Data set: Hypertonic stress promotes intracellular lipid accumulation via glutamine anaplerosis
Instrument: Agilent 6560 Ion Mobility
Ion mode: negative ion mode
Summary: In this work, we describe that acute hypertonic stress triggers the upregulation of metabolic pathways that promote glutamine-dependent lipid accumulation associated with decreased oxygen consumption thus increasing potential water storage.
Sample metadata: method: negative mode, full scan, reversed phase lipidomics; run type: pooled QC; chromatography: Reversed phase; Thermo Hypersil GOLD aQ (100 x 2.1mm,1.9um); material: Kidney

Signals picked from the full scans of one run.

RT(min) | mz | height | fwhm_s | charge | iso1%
6.84 | 441.0077 | 8.3e3 | 9 | - | -
6.84 | 501.0249 | 8.2e3 | 7 | - | -
6.84 | 345.0082 | 7.8e3 | 42 | - | -
6.86 | 483.0180 | 9.7e3 | 97 | - | -
6.86 | 299.0030 | 8.1e3 | 12 | - | -
6.86 | 264.9952 | 8.1e3 | 14 | - | -
6.86 | 313.0087 | 7.9e3 | 10 | - | -
6.88 | 531.0217 | 9.0e3 | 86 | - | -
6.88 | 335.0060 | 8.3e3 | 52 | - | -
6.88 | 325.0003 | 8.1e3 | 17 | - | -
6.89 | 285.0009 | 8.5e3 | 28 | - | -
6.91 | 287.0021 | 1.1e4 | 12 | - | -
6.91 | 254.9878 | 9.4e3 | 37 | - | -
6.93 | 722.4610 | 1.0e4 | 16 | 1 | 49
6.93 | 369.0096 | 8.6e3 | 8 | - | -
6.94 | 289.0055 | 8.7e3 | 15 | - | -
6.96 | 437.3037 | 1.2e4 | 10 | - | -
6.98 | 241.0080 | 1.1e4 | 50 | - | -
6.98 | 343.0048 | 8.0e3 | 20 | - | -
6.99 | 226.9966 | 1.1e4 | 301 | - | -
7.08 | 580.3978 | 1.0e4 | 11 | 1 | 40
7.13 | 276.9947 | 9.8e3 | 12 | - | -
7.13 | 286.9981 | 8.8e3 | 6 | - | -
7.14 | 421.0133 | 8.7e3 | 22 | - | -
7.16 | 325.0016 | 8.2e3 | 12 | - | -
7.18 | 165.0406 | 1.7e4 | 7 | - | -
7.18 | 329.0056 | 8.3e3 | 154 | - | -
7.18 | 315.0081 | 8.1e3 | 28 | - | -
7.18 | 222.9992 | 8.0e3 | 101 | - | -
7.18 | 239.0593 | 7.8e3 | 8 | - | -
7.19 | 379.0100 | 1.0e4 | 30 | - | -
7.19 | 299.0059 | 8.7e3 | 16 | - | -
7.19 | 242.9916 | 8.7e3 | 11 | - | -
7.19 | 353.0086 | 8.3e3 | 79 | - | -
7.19 | 219.0051 | 8.0e3 | 5 | - | -
7.19 | 230.9878 | 8.0e3 | 15 | - | -
7.19 | 263.0031 | 7.9e3 | 15 | - | -
7.19 | 304.9978 | 7.8e3 | 6 | - | -
7.23 | 158.9766 | 9.4e3 | 20 | - | -
7.23 | 296.9993 | 8.6e3 | 26 | - | -
